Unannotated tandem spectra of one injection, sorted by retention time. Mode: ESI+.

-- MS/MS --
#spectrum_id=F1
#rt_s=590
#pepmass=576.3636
mz | Abundance
---: | ---:
573.413 | 100
226.950 | 79
534.855 | 62
300.894 | 61
279.170 | 57
573.911 | 54
388.842 | 50
201.158 | 48
336.935 | 45
437.145 | 45
364.840 | 43
573.459 | 43
158.964 | 39
442.872 | 34

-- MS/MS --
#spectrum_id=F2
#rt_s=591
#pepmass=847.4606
mz | Abundance
---: | ---:
420.254 | 100
364.282 | 88
484.215 | 37
386.268 | 32
387.271 | 28
421.255 | 22
422.243 | 20
226.959 | 20
362.925 | 18
365.291 | 17
845.467 | 16
498.899 | 14
420.980 | 11
304.897 | 11
432.174 | 11
775.293 | 11
419.886 | 10
712.328 | 10
735.327 | 10
843.743 | 10
253.877 | 10
844.796 | 10
567.918 | 10
575.862 | 10
745.846 | 10
784.526 | 10
837.102 | 10
279.199 | 9
442.881 | 9
485.220 | 9
714.805 | 9
735.742 | 9
295.884 | 9
306.896 | 9
844.553 | 9
175.147 | 9

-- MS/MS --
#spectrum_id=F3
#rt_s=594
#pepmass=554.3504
mz | Abundance
---: | ---:
226.953 | 100
430.922 | 49
543.376 | 45
552.391 | 42
265.150 | 39
335.016 | 38
522.210 | 37
133.080 | 34
420.900 | 32
484.970 | 32
551.912 | 31
230.925 | 30
404.918 | 30
166.095 | 30
352.899 | 29
503.223 | 28
440.410 | 28
333.183 | 27
396.272 | 27
268.940 | 26
353.909 | 26
362.915 | 26
417.232 | 26
336.771 | 24
506.752 | 23
544.372 | 23
552.620 | 20
418.871 | 19

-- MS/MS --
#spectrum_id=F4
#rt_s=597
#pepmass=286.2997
mz | Abundance
---: | ---:
284.294 | 100
268.299 | 40
127.159 | 32
264.053 | 29
173.153 | 27
283.162 | 26
110.990 | 24
261.890 | 23
158.963 | 21
220.938 | 21
282.278 | 21

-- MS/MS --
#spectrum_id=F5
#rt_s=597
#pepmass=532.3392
mz | Abundance
---: | ---:
530.520 | 100
188.101 | 58
529.893 | 56
521.873 | 55
226.959 | 53
514.398 | 52
329.271 | 51
429.749 | 47
517.382 | 44
530.368 | 42
329.245 | 41
362.934 | 41
366.915 | 41
465.219 | 41
529.378 | 39

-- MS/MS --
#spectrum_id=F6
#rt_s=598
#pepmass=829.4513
mz | Abundance
---: | ---:
452.224 | 100
453.234 | 34
454.225 | 17
827.498 | 9
202.119 | 8
271.160 | 8
226.949 | 8
467.530 | 8
401.240 | 8
402.213 | 7
221.119 | 7
362.926 | 7
454.301 | 7
109.061 | 7
536.750 | 7
374.232 | 7
249.183 | 6
465.213 | 6
488.759 | 6
119.092 | 6
565.436 | 6
796.670 | 6
825.207 | 6
826.689 | 6
455.231 | 6
386.268 | 5

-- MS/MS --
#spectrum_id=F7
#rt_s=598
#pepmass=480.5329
mz | Abundance
---: | ---:
90.973 | 100
210.217 | 96
228.246 | 94
254.277 | 94
478.225 | 85
155.188 | 83
279.193 | 81
449.313 | 77
478.529 | 77

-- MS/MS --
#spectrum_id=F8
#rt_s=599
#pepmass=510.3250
mz | Abundance
---: | ---:
508.543 | 100
508.574 | 76
226.955 | 18
270.291 | 13
158.965 | 13
500.371 | 13
373.212 | 11
166.090 | 11
442.874 | 11
507.874 | 11
508.381 | 11
177.109 | 10
266.159 | 9
338.186 | 9
374.899 | 9
471.107 | 9
507.362 | 9
276.158 | 8
341.363 | 8
243.287 | 8
397.232 | 8
375.902 | 8
342.183 | 8
381.302 | 8
411.470 | 8
446.710 | 8
242.927 | 8
254.144 | 8
330.214 | 8
373.705 | 8
471.781 | 8
382.308 | 7
499.849 | 7

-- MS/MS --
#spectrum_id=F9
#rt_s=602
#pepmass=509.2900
mz | Abundance
---: | ---:
256.266 | 100
157.091 | 95
210.117 | 91
476.282 | 79
161.017 | 77
487.827 | 77
492.551 | 75
507.308 | 75
369.328 | 74
99.113 | 72
477.956 | 72
507.160 | 72
111.118 | 70
226.949 | 65
284.305 | 65
149.018 | 61
185.891 | 61
507.115 | 61

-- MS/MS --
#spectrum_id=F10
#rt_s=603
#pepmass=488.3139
mz | Abundance
---: | ---:
486.502 | 100
404.324 | 84
486.233 | 55
411.451 | 52
151.154 | 51
158.958 | 51
252.879 | 49
390.371 | 48
469.789 | 47
314.100 | 45
226.947 | 44
351.196 | 43
485.342 | 43

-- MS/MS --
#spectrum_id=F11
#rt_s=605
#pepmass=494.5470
mz | Abundance
---: | ---:
226.953 | 100
492.548 | 80
158.964 | 38
240.270 | 30
362.926 | 23
243.943 | 23
270.314 | 22
381.303 | 21
242.283 | 20
384.226 | 20
242.931 | 20
288.927 | 19
310.878 | 19
330.812 | 19
351.361 | 17
289.917 | 17
290.914 | 17
378.853 | 17
379.907 | 17
158.016 | 16
291.210 | 16
307.315 | 16
396.411 | 16
422.294 | 16
428.233 | 16
471.794 | 15
453.796 | 14
356.904 | 12
454.781 | 11

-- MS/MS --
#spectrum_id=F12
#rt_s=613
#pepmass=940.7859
mz | Abundance
---: | ---:
466.533 | 100
467.537 | 34
226.952 | 10
468.540 | 8
430.915 | 6
938.837 | 4
851.789 | 4
510.797 | 4
772.870 | 3
151.154 | 3
465.794 | 3
404.937 | 3
431.360 | 3
736.889 | 3
465.511 | 3
467.247 | 3
471.058 | 3
666.823 | 3
878.814 | 3
898.721 | 3
130.037 | 3
242.924 | 3
306.903 | 3
632.406 | 3
784.712 | 3
906.817 | 3
920.946 | 3
936.657 | 3
410.481 | 3
802.788 | 3

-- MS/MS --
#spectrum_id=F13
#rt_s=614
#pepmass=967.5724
mz | Abundance
---: | ---:
495.300 | 100
494.566 | 74
496.302 | 44
495.570 | 20
492.552 | 11
430.919 | 10
226.951 | 9
497.307 | 6
311.299 | 5
778.231 | 5
494.432 | 5
513.315 | 4
692.891 | 4
714.879 | 4
496.568 | 4
255.129 | 4
495.184 | 4
857.814 | 4
193.083 | 4
556.864 | 4
184.886 | 4
506.118 | 4
466.527 | 4
560.221 | 4
356.014 | 3
496.420 | 3
283.967 | 3
414.260 | 3
417.978 | 3
422.867 | 3
424.895 | 3
760.823 | 3
963.795 | 3
362.932 | 3
498.305 | 3
413.249 | 3

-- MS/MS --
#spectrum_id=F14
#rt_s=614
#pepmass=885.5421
mz | Abundance
---: | ---:
495.300 | 100
496.301 | 47
413.267 | 26
495.570 | 22
410.476 | 20
494.574 | 19
411.476 | 16
226.955 | 12
414.271 | 11
497.303 | 9
414.773 | 9
496.044 | 9
530.549 | 8
409.436 | 8
865.379 | 8
496.492 | 8
320.187 | 7
320.864 | 7
492.554 | 7
498.319 | 7
502.814 | 7
430.923 | 6
446.299 | 6
495.521 | 6
329.239 | 6
883.572 | 6
883.649 | 6
496.949 | 6
382.056 | 6
412.487 | 6
498.921 | 6
578.849 | 6
513.322 | 5
882.795 | 4

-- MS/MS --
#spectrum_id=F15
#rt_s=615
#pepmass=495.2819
mz | Abundance
---: | ---:
226.952 | 100
362.926 | 32
158.965 | 28
492.547 | 26
381.300 | 25
242.283 | 19
489.488 | 15
183.064 | 14
493.318 | 14
282.068 | 12
445.787 | 12
256.878 | 12
442.725 | 12
481.104 | 11
312.139 | 10
395.169 | 10
489.853 | 10
294.944 | 10
453.772 | 10
263.879 | 10
310.829 | 10
362.973 | 10
475.333 | 10
492.668 | 10
493.231 | 10
493.554 | 10

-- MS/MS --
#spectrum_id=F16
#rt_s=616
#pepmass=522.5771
mz | Abundance
---: | ---:
451.375 | 100
520.585 | 86
452.371 | 72
184.889 | 64
388.852 | 64
488.352 | 58
441.252 | 55
453.393 | 46
520.521 | 45
460.830 | 43
456.857 | 42
270.313 | 40
272.317 | 39
318.878 | 39
226.952 | 37
252.883 | 33

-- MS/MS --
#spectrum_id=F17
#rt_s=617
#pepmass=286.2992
mz | Abundance
---: | ---:
284.292 | 100
243.883 | 25
284.335 | 22
261.904 | 22
259.228 | 20
243.157 | 19
268.307 | 19
269.296 | 19
161.999 | 18
179.195 | 17
261.016 | 17
243.819 | 17

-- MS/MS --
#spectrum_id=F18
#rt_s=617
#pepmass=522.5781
mz | Abundance
---: | ---:
451.376 | 100
452.380 | 70
184.887 | 53
320.865 | 48
270.320 | 43
519.817 | 38
520.582 | 36
307.878 | 33
503.345 | 30
520.366 | 27
317.901 | 26
216.926 | 25
381.290 | 24
457.844 | 24
281.150 | 23
507.816 | 23
286.306 | 22
453.392 | 22
519.567 | 22
519.711 | 17

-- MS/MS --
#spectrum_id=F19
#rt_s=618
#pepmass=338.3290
mz | Abundance
---: | ---:
321.312 | 100
282.280 | 45
303.306 | 41
156.135 | 34
322.322 | 31
268.263 | 27
269.273 | 25
177.162 | 24
212.209 | 23
198.194 | 22
163.153 | 21
93.068 | 20
135.122 | 20
155.147 | 20
139.150 | 19
226.219 | 19
265.245 | 18
275.283 | 18
298.307 | 18
111.118 | 18
128.104 | 18
184.172 | 18
290.894 | 18
153.165 | 17
181.159 | 17
296.292 | 17
304.339 | 17
254.243 | 17
142.119 | 17
234.230 | 17
167.888 | 16
296.957 | 16
125.133 | 15
139.110 | 15
258.216 | 15
304.309 | 13

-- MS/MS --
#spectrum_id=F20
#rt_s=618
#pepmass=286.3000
mz | Abundance
---: | ---:
284.295 | 100
284.327 | 15
147.124 | 9
202.972 | 8
261.907 | 7
207.130 | 7
121.106 | 7
220.942 | 7
126.022 | 6
210.888 | 6
216.887 | 6
277.139 | 6
232.862 | 5

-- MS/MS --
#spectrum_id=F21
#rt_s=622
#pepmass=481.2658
mz | Abundance
---: | ---:
243.290 | 100
158.965 | 89
449.752 | 87
479.340 | 84
230.936 | 79
256.297 | 79
364.786 | 77
441.040 | 76
479.750 | 76
214.254 | 71
262.770 | 71
471.105 | 71
373.705 | 68
410.712 | 68
365.178 | 66
228.270 | 65
464.426 | 63
242.282 | 61
413.269 | 61
478.543 | 61
311.930 | 60
97.077 | 58
258.893 | 58
430.915 | 58

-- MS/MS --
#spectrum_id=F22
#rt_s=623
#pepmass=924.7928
mz | Abundance
---: | ---:
466.533 | 100
467.535 | 24
226.951 | 24
922.014 | 11
468.538 | 11
924.806 | 10
158.962 | 9
362.925 | 9
517.317 | 8
798.137 | 8
442.886 | 7
557.395 | 7
615.531 | 7
824.276 | 7
295.942 | 7
335.052 | 7
447.733 | 7
787.679 | 7
922.997 | 7
375.335 | 7
413.295 | 7
461.546 | 7
174.939 | 7
320.859 | 7
496.282 | 7
395.400 | 7
279.190 | 7
538.818 | 6
759.536 | 6
498.914 | 6
471.363 | 6
540.887 | 6
569.385 | 6
921.623 | 5
787.829 | 4

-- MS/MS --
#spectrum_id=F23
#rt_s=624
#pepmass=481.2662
mz | Abundance
---: | ---:
158.968 | 100
226.947 | 90
381.294 | 79
186.926 | 75
128.072 | 74
401.240 | 74
344.969 | 70
215.035 | 67
255.224 | 67
463.262 | 66
404.211 | 64
476.390 | 64
479.243 | 64
348.802 | 62
365.813 | 61
209.191 | 59
228.276 | 59
327.193 | 59
469.698 | 59
382.292 | 57
478.531 | 57
479.322 | 56
478.488 | 54

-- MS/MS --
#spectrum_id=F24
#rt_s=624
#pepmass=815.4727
mz | Abundance
---: | ---:
226.951 | 100
158.966 | 92
481.283 | 90
358.228 | 73
355.236 | 62
321.869 | 61
364.269 | 58
135.004 | 56
683.713 | 56
387.133 | 55
812.319 | 53
811.565 | 52
706.439 | 51
811.498 | 51
410.454 | 50
480.545 | 50
494.544 | 50
372.114 | 49
566.454 | 49
592.822 | 49
311.168 | 48
386.270 | 47
452.228 | 47
490.728 | 47
793.780 | 47
227.958 | 45
307.189 | 45
374.248 | 45
388.846 | 45
449.292 | 45
608.789 | 45
749.503 | 45
270.309 | 44
277.171 | 44
799.167 | 44
362.921 | 43

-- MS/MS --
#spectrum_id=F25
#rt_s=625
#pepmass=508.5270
mz | Abundance
---: | ---:
256.264 | 100
284.293 | 95
226.953 | 73
256.297 | 71
283.822 | 71
283.192 | 68
381.305 | 66
467.299 | 66
369.719 | 63
440.089 | 61
301.962 | 58
208.944 | 56
306.896 | 53
392.889 | 53

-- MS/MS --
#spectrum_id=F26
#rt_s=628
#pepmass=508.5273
mz | Abundance
---: | ---:
256.264 | 100
506.332 | 96
226.952 | 93
472.264 | 85
160.972 | 71
413.269 | 71
227.955 | 70
270.335 | 70
446.361 | 68
243.946 | 64
265.270 | 64
284.859 | 64
378.384 | 62
464.258 | 62
506.575 | 62
428.801 | 59
505.566 | 59
306.890 | 58
430.228 | 58
200.205 | 55
469.780 | 55
490.535 | 55
505.879 | 54
284.294 | 52
489.508 | 52
244.929 | 51
441.279 | 51
466.525 | 51
371.173 | 45
506.562 | 38

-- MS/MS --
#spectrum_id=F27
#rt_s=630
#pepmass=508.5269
mz | Abundance
---: | ---:
256.264 | 100
226.951 | 41
270.325 | 37
376.879 | 35
288.921 | 29
368.390 | 23
439.144 | 23
456.383 | 23
284.312 | 23
505.257 | 22
285.298 | 19
308.849 | 19
504.801 | 19
486.839 | 18
109.102 | 18
505.378 | 17
394.891 | 16
476.287 | 16
492.543 | 16
294.944 | 16
308.884 | 16
414.752 | 15
442.878 | 15
468.263 | 15
302.176 | 15
381.309 | 15
306.897 | 13
506.552 | 12

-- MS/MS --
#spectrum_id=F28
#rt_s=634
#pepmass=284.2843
mz | Abundance
---: | ---:
205.064 | 100
242.010 | 93
181.140 | 83
146.935 | 79
238.256 | 76
282.288 | 74
99.115 | 69
232.873 | 67
111.130 | 66
266.285 | 66
267.014 | 64
268.301 | 64
100.077 | 62
280.905 | 62
244.101 | 60
135.051 | 55

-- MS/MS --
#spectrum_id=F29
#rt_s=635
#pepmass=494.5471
mz | Abundance
---: | ---:
226.951 | 100
362.930 | 43
492.549 | 38
382.303 | 22
453.789 | 19
288.927 | 18
284.180 | 17
294.974 | 15
428.734 | 15
380.049 | 14
284.291 | 13
165.103 | 12
445.776 | 12
408.205 | 11
455.137 | 11
437.132 | 10
242.285 | 10
284.912 | 10
292.834 | 10
240.263 | 10
396.319 | 10
453.499 | 10
270.282 | 9
356.911 | 9
430.908 | 9
425.152 | 9
180.099 | 9
399.877 | 9
381.296 | 9
492.438 | 9
158.961 | 8
294.941 | 7

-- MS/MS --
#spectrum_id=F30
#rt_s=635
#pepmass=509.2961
mz | Abundance
---: | ---:
256.263 | 100
257.268 | 50
507.056 | 40
268.309 | 38
252.879 | 36
492.546 | 34
285.308 | 33
357.859 | 32
341.377 | 32
507.567 | 32
284.297 | 30
442.337 | 30
481.818 | 30
471.727 | 29
502.865 | 27
481.503 | 26
346.793 | 26
466.536 | 26
226.950 | 25
507.357 | 22
507.143 | 21

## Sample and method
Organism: Cyanobacteria
Instrument: maXis
Preparation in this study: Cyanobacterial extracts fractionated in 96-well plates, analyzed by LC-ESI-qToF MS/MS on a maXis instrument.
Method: LC-ESI-qToF MS/MS, maXis
Data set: Cyanobacteria
